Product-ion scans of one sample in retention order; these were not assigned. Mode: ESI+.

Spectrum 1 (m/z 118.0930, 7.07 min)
VERY STRONG, > 50 %: 72.9386 91.0561 110.9894
STRONG, 20–50 %: 73.0746 116.0403

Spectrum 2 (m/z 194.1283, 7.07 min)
VERY STRONG, > 50 %: 135.0435
STRONG, 20–50 %: 105.0702 107.0499 135.0533
MEDIUM, 5–20 %: 77.0397 81.0365 85.0694 90.9057 91.0523 107.1240 125.0064 133.0618 134.0703 134.8318 136.0468 136.0664 139.0811 141.0686 144.0828 149.0662 150.0903 156.0924 159.0613 176.1939 179.1014 188.9249 192.0624
WEAK, ≤ 5 %: 117.9829 118.0659 128.8350 134.9740 176.8122

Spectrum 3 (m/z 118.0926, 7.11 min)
VERY STRONG, > 50 %: 106.0194 107.9527
STRONG, 20–50 %: 77.0021 91.0108 107.0686

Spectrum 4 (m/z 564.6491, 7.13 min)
VERY STRONG, > 50 %: 143.1185 198.0872 216.0972 235.1199 301.1874 329.1852
STRONG, 20–50 %: 86.0957 110.0721 127.0515 145.0622 157.1313 171.1123 209.0957 273.1202 386.2006 387.1967 486.2584
MEDIUM, 5–20 %: 86.1022 110.0806 117.0657 153.0662 185.1286 198.1306 213.1208 217.0859 225.0998 254.1422 284.1939 336.1674 337.1589 439.7052 499.2803 516.5930 546.7509 558.6125 558.9491

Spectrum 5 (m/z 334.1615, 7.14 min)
VERY STRONG, > 50 %: 188.0718
STRONG, 20–50 %: 118.0647 146.0613 159.0928 205.0987
MEDIUM, 5–20 %: 84.0376 84.0457 115.0529 116.0585 118.0843 129.1010 133.0936 142.0631 143.0794 144.0846 145.0730 147.0638 158.0705 160.0949 167.0716 184.0935 188.0825 189.0743 197.1254 212.0941 217.0609 218.8984 228.9820 271.1070 272.1093 281.8333 288.1097 301.1398 311.9001 314.2376 331.6610

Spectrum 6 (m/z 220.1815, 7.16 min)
VERY STRONG, > 50 %: 161.0972
STRONG, 20–50 %: 101.9721 132.9982 136.9539 140.9970 161.1129 162.0956 176.9824 179.0440 194.9797
MEDIUM, 5–20 %: 85.9613 91.0575 103.0535 106.9752 111.0201 115.0530 115.0629 122.0359 128.9636 134.0561 135.9415 139.0197 140.8687 141.0995 148.9896 150.9957 153.9615 154.9622 158.0455 161.0115 163.0399 165.1598 174.9890 178.9969 179.0256 207.9809

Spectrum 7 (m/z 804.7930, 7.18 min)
VERY STRONG, > 50 %: 129.1032 183.0723 313.1884 362.2002
STRONG, 20–50 %: 141.0651 177.0912 186.0874 187.1441 201.0864 216.0979 216.1320 223.1531 229.0926 274.1026 314.1909 315.1244 315.1373 338.1781 384.1430 384.1581 387.1855 412.1408 429.1658 468.1787 488.2115 495.1818 512.2031 512.2214 513.2002 523.2629 530.2156 562.3173 684.3713 748.9193
MEDIUM, 5–20 %: 157.0961 173.1268

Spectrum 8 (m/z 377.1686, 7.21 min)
VERY STRONG, > 50 %: 243.0866
STRONG, 20–50 %: 172.0871 198.0621 216.0764
MEDIUM, 5–20 %: 145.0735 170.0694 172.0995 200.0858 243.1101 243.1239 244.0876 244.0947 359.1345
WEAK, ≤ 5 %: 113.0601 136.0754 157.0705 158.0917 171.0825 172.0637 172.1139 173.0900 176.0923 182.0698 197.8913 198.0810 199.1423 201.0935 204.0741 217.0846 229.0769 255.9429 331.0925 340.1925 341.1318 360.1258 368.3262

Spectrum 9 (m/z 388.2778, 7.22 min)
VERY STRONG, > 50 %: 133.0844 149.0261
STRONG, 20–50 %: 106.0654 109.0753 121.0840 149.0793 150.9806 152.0471 158.0975 162.1147 177.1136 184.1039 185.0793 186.1117 192.0942 194.0405 196.1316 204.9542 205.9240 209.0818 210.0058 243.1241 269.8991 274.8586 285.0652 286.0664 293.8499 301.8947 311.7406 327.8665 341.1820 346.2594 353.0031 371.2169 380.7928 385.9152

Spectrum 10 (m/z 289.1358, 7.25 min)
VERY STRONG, > 50 %: 168.0788 170.0975 216.1022
STRONG, 20–50 %: 167.0726 180.0816 226.0866 272.0888
MEDIUM, 5–20 %: 128.0681 129.0636 130.0645 130.0727 143.0715 144.0838 152.0535 154.0653 155.0724 156.0818 164.0775 181.0840 184.0727 208.0769 210.0880 211.0957 216.0689 217.1026 225.1049 226.1192 272.1063 273.0951 287.1436
WEAK, ≤ 5 %: 118.0632 122.9746 166.0684 190.9798 273.1203 287.1667

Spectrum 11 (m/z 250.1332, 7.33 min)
VERY STRONG, > 50 %: 166.0871
STRONG, 20–50 %: 81.0682 98.0041 105.0293 116.0357 116.0585 119.0860 122.0816 134.0419 135.9593 145.0214 149.0943 150.9975 161.9627 164.1050 167.0558 189.1480 195.0590 202.1107 205.1690 208.0935 226.9550 232.0771 232.1110
MEDIUM, 5–20 %: 102.0613 120.9577 146.9506 166.1488 178.0315 184.1143 189.0869 193.0885 203.1174 206.0910 211.0965 214.9326

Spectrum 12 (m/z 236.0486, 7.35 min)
VERY STRONG, > 50 %: 125.0058 176.9867 179.0748 193.0284
STRONG, 20–50 %: 86.0933 90.0466 91.0541 105.0711 106.9926 107.0860 117.0617 130.9740 131.0915 132.0519 134.0614 149.0008 149.0625 155.9643 157.9685 165.0732 167.0934 173.0926 175.0179 177.0362 177.0960 177.7948 177.9886 178.0806 178.0949 194.0362 202.9974 205.9921 221.0850
MEDIUM, 5–20 %: 89.0384 126.0939 139.0197

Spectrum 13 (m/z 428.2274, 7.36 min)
VERY STRONG, > 50 %: 184.0757
STRONG, 20–50 %: 185.0712
MEDIUM, 5–20 %: 84.0797 84.9622 100.0377 107.0480 114.1124 121.0772 121.1160 126.0939 131.0441 132.1100 136.0611 157.0118 173.0020 176.0253 177.0565 179.0358 197.1555 221.1100 227.1257 229.0863 239.8826 243.1323 245.1378 256.1536 271.2110 283.1206 304.1465 331.1677 333.1486 337.1449 383.0066 409.1367 411.0991 416.1583

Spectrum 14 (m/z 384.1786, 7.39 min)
VERY STRONG, > 50 %: 238.0875
STRONG, 20–50 %: 165.0672 167.0724 210.0915 238.1025 239.0944
MEDIUM, 5–20 %: 93.0558 94.0619 98.0663 117.0603 120.0838 130.0454 138.0594 153.0714 153.1004 165.1008 178.8884 181.0880 182.0933 183.0793 193.0714 194.0895 198.9220 209.0818 209.1035 231.8867 238.9648 239.1127 240.0932 249.1001 259.1095 272.0916 298.6717 311.0059 329.1622 366.1184

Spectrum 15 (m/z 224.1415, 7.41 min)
VERY STRONG, > 50 %: 91.0540 93.0695 165.0556
STRONG, 20–50 %: 121.0634
MEDIUM, 5–20 %: 77.0397 79.0534 92.0741 94.0742 98.1027 103.0554 103.0737 118.0625 119.0510 119.0610 121.0309 121.0806 122.0707 132.0818 135.0558 140.9904 145.0675 149.0195 154.0831 155.9701 158.0956 163.0712 165.0800 166.0527 178.0560 185.0356 190.0923 193.0161 198.9436 201.0501 216.0315 222.1469

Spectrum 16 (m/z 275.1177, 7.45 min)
VERY STRONG, > 50 %: 202.0867
STRONG, 20–50 %: 128.0612 176.9877
MEDIUM, 5–20 %: 115.0021 115.0530 116.0502 129.0679 134.9562 138.0324 144.0791 148.9898 155.0654 156.0784 157.9724 159.0933 164.9690 168.0806 169.0693 169.1020 174.9951 178.9990 184.0784 186.0908 194.9982 195.0996 201.0761 203.0018 204.0042 219.0774 223.0354 225.1344 229.0968 236.0284 250.0675 256.1364 259.1711

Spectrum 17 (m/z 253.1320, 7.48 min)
VERY STRONG, > 50 %: 151.0847 193.0971
STRONG, 20–50 %: 151.0967
MEDIUM, 5–20 %: 95.0593 133.0752 145.0675 170.0988 175.0852 194.0825 194.1009 211.1107
WEAK, ≤ 5 %: 78.9949 84.0811 87.0448 97.0592 106.9625 109.0418 110.9282 122.1103 125.0081 125.9839 131.0511 133.9675 137.0432 141.0123 150.0810 152.0811 152.0905 169.0960 193.1289 203.9714 210.0790 210.9986 214.9618 217.1044 229.9653

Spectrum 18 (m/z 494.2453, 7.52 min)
VERY STRONG, > 50 %: 162.0223 348.1511 365.1732
STRONG, 20–50 %: 144.0138 151.1102 245.1090 245.1219 262.1479 348.1664 366.1837
MEDIUM, 5–20 %: 81.0723 85.0644 105.0716 107.0829 116.0139 118.0908 123.1189 137.0396 151.0521 187.1343 199.0019 218.0952 233.0622 245.0510 245.0642 280.9295 312.1245 335.1886 365.1970 366.1993 392.0077 414.7293 419.1691 422.9374 445.1845 492.0886

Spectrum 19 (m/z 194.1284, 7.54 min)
VERY STRONG, > 50 %: 107.0490 135.0450
STRONG, 20–50 %: 105.0706 133.0650
MEDIUM, 5–20 %: 89.0355 106.0383 108.0594 109.9276 123.9663 135.0585 136.0478 140.1084 146.0556 147.0657 148.0717 153.0227 155.9720 165.0732 186.9961 192.1364
WEAK, ≤ 5 %: 106.0683 125.9719 170.8863 187.2160

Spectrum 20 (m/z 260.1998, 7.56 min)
VERY STRONG, > 50 %: 85.0271 159.9710 176.9842
STRONG, 20–50 %: 102.9478 112.0985 113.9735 114.9660 117.0567 117.9678 118.0093 125.0253 128.0854 131.9851 135.9439 135.9522 143.9762 148.9971 152.9924 155.0633 162.9789 166.1193 173.1188 177.9743 178.9826 185.9822 193.0055 195.9987 197.0073 197.9861 199.0768 199.9987 217.9957 219.0171 242.0403 243.0178 258.1715

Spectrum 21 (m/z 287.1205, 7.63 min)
VERY STRONG, > 50 %: 181.0796 195.0943
STRONG, 20–50 %: 131.9771 140.9777 149.9816 154.0793 157.0636 168.0804 169.0757 169.0825 170.0668 178.0756 179.0686 186.0553 192.0136 193.0693 204.9454 221.1055 223.0765 223.0874 241.0957 241.1077 243.1275 276.0273
MEDIUM, 5–20 %: 117.9644 122.0748 154.0622 160.0591 183.0523 188.9775 200.0464 207.0481 226.1186 240.1151 241.1457 270.1834

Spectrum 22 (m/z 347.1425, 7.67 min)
VERY STRONG, > 50 %: 231.1096 274.1072
STRONG, 20–50 %: 146.1148 167.0696 186.0872 196.0759 228.1068 230.0674 269.8715 275.1072 276.1137 301.1123
MEDIUM, 5–20 %: 109.0786 116.9872 120.9829 135.0470 146.0408 146.9951 152.0453 172.0751 180.0820 181.0859 185.0752 185.9280 203.9408 221.0850 224.0814 230.1185 235.9889 276.0985 296.0926 301.7378 303.1968 309.9431 313.0339 329.1178

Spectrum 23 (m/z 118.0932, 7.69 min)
VERY STRONG, > 50 %: 72.9399 77.9345 90.9042 112.9657
STRONG, 20–50 %: 89.0471 105.0146

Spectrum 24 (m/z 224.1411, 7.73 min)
VERY STRONG, > 50 %: 91.0548 93.0690 121.0635 165.0556
MEDIUM, 5–20 %: 79.0615 81.0296 89.0398 90.9918 92.0594 92.0771 103.0543 106.0651 119.0493 120.0569 120.0653 121.0772 122.0697 137.0737 142.0704 154.0641 178.1337 180.1395 209.0065 219.9438 220.8916 222.1241
WEAK, ≤ 5 %: 96.0769 120.8550 148.9653 162.8074 163.0849 177.9539

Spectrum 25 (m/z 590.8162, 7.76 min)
VERY STRONG, > 50 %: 86.0954 147.0763 193.0992 221.0860 293.1302
STRONG, 20–50 %: 119.0727 194.0986 201.0775 225.0724 227.1441 255.1378 256.1659 270.1432 272.1598 277.0404 299.0932 301.9214 343.2011 344.7826 385.9333 395.7386 398.1694 424.8095 439.1971 452.6802 452.8235 474.2352 504.2350 515.2390 517.7438 518.2355 553.2059 553.2583 562.2221 572.2960 582.7770

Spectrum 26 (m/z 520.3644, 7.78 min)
VERY STRONG, > 50 %: 177.1134 503.3029
STRONG, 20–50 %: 89.0582 133.0849 504.3172
MEDIUM, 5–20 %: 86.1000 133.0972 164.0678 174.0547 175.0934 175.1227 178.1173 183.0793 184.0956 185.0939 195.1124 200.1265 201.0653 221.1373 224.1318 233.1216 246.0916 251.0707 258.1371 313.3103 318.0319 322.9236 331.0257 367.8799 370.1295 440.8187 453.5405 470.1901 487.1905 505.2928 505.3064

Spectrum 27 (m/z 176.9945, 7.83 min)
VERY STRONG, > 50 %: 137.0409
STRONG, 20–50 %: 85.0610 91.0575 101.9500 110.9153 119.0961 130.0611
MEDIUM, 5–20 %: 74.0844 88.9590 128.8819 129.0992 130.9811 146.0464 156.0141

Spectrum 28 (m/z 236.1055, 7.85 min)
VERY STRONG, > 50 %: 125.0036 152.9988 176.9848
STRONG, 20–50 %: 78.9976 82.0526 90.0422 105.0773 106.9910 117.9594 120.0821 125.9633 133.0619 134.9883 136.9554 141.9573 144.0718 147.0770 149.0550 149.9835 150.9656 158.0667 158.9590 165.0555 165.9575 166.0246 166.0502 173.0222 174.0405 175.1105 178.0663 185.0815 193.0279 193.9552 204.9796
MEDIUM, 5–20 %: 121.9936 159.1174

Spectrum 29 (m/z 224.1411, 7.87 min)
VERY STRONG, > 50 %: 91.0542 93.0703 165.0557
STRONG, 20–50 %: 119.0557 121.0660
MEDIUM, 5–20 %: 77.0382 79.0532 92.0550 94.0738 98.9780 103.0504 108.0195 116.9673 119.0506 119.0584 122.0680 122.0850 127.0757 135.1199 140.9300 147.0582 149.0189 153.9558 155.9682 158.0840 163.0380 164.0414 166.0591 167.0578 169.0363 171.0785 182.0244 183.0151 183.0482 209.1307 222.1099

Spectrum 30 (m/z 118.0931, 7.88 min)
VERY STRONG, > 50 %: 99.9505 104.0661 112.0451
STRONG, 20–50 %: 81.0393 113.9620

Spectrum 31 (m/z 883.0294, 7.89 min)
VERY STRONG, > 50 %: 185.1303 299.1714 325.1839
STRONG, 20–50 %: 101.0700 119.0493 136.0758 157.1363 159.0806 186.0929 195.1082 197.1319 237.1200 238.1212 242.1523 257.1689 284.1278 301.1584 315.1990 349.1482 414.2338 495.2042 497.3100 499.2663 527.3253 624.8484 625.3115 626.9357 646.8309 766.6811 787.4497 797.3047 805.3432 837.9802 864.7527 867.0501 881.1439

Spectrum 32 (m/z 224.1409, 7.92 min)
VERY STRONG, > 50 %: 91.0544 93.0698 165.0568
STRONG, 20–50 %: 121.0648 165.0720 166.0579
MEDIUM, 5–20 %: 77.0384 79.0569 80.0501 94.0654 94.0738 95.0518 104.0583 107.0448 112.9527 118.0389 119.0493 120.0603 130.0838 135.0701 163.0388 163.0771 164.0776
WEAK, ≤ 5 %: 78.0494 84.9622 94.1198 104.0505 122.0680 129.9931 141.0432 180.0512 192.8779 195.9944

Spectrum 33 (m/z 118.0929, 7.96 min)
VERY STRONG, > 50 %: 96.0319 112.9755

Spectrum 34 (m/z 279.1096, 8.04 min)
VERY STRONG, > 50 %: 149.0214 176.9832 219.0524 219.0595
STRONG, 20–50 %: 118.9447 135.9468 149.0358 150.0276 153.9545 154.0799 173.0517 177.0005 177.9863 179.0005 277.1217
MEDIUM, 5–20 %: 95.0023 116.9623 136.0504 140.9868 143.0501 151.9905 162.9813 171.0318 177.9744 178.9601 183.0378 199.9836 203.0891 204.0107 205.0068 221.0144 234.0621 237.9117 238.0487 241.0007 276.8647

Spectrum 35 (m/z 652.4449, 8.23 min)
VERY STRONG, > 50 %: 86.0976 121.0840 133.0901 177.1075 185.0606 238.9707 370.9192 371.2170 546.1534 577.0152 625.2043 635.3712
STRONG, 20–50 %: 178.1153 221.1396 229.1234 234.0200 273.0571 279.0443 348.1135 355.4118 378.2014 379.1428 443.1810 461.8755 490.9449 503.6679 510.2029 520.9713 522.8773 535.7605 557.0941 592.3766 595.2228 611.5195 636.4235 636.5007

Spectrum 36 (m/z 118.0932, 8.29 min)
VERY STRONG, > 50 %: 88.9359 105.0350 108.9139 112.8746 113.9604 115.0071 118.0958
STRONG, 20–50 %: 103.0690

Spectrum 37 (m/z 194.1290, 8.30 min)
VERY STRONG, > 50 %: 135.0435
STRONG, 20–50 %: 105.0699 107.0479
MEDIUM, 5–20 %: 83.9296 89.0442 90.9100 103.0535 107.0702 110.0689 119.0627 121.0857 133.0645 135.0719 136.0486 138.0684 148.9915 181.0282 182.9716 192.1291
WEAK, ≤ 5 %: 79.0493 107.9623 135.1235 165.0182 175.0133

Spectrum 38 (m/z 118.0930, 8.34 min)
VERY STRONG, > 50 %: 90.9422 114.0421
STRONG, 20–50 %: 97.0185 106.1140

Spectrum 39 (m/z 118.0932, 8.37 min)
VERY STRONG, > 50 %: 86.0990 99.9474 105.0428 112.9430 112.9690 114.0438
STRONG, 20–50 %: 113.9669

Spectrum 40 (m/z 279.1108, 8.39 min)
VERY STRONG, > 50 %: 149.0201 176.9830
STRONG, 20–50 %: 150.0248 158.9733 178.9968 201.0479 202.0506 236.0309
MEDIUM, 5–20 %: 86.0323 111.0491 116.9607 121.0250 136.9554 136.9733 137.9587 141.0686 148.9878 149.0588 153.9512 163.9752 165.0339 167.0330 168.0803 194.9975 196.0067 199.9987 200.0161 202.9979 208.0759 219.0598 219.0688 220.0665 229.2091 234.9060 236.0259 244.9019
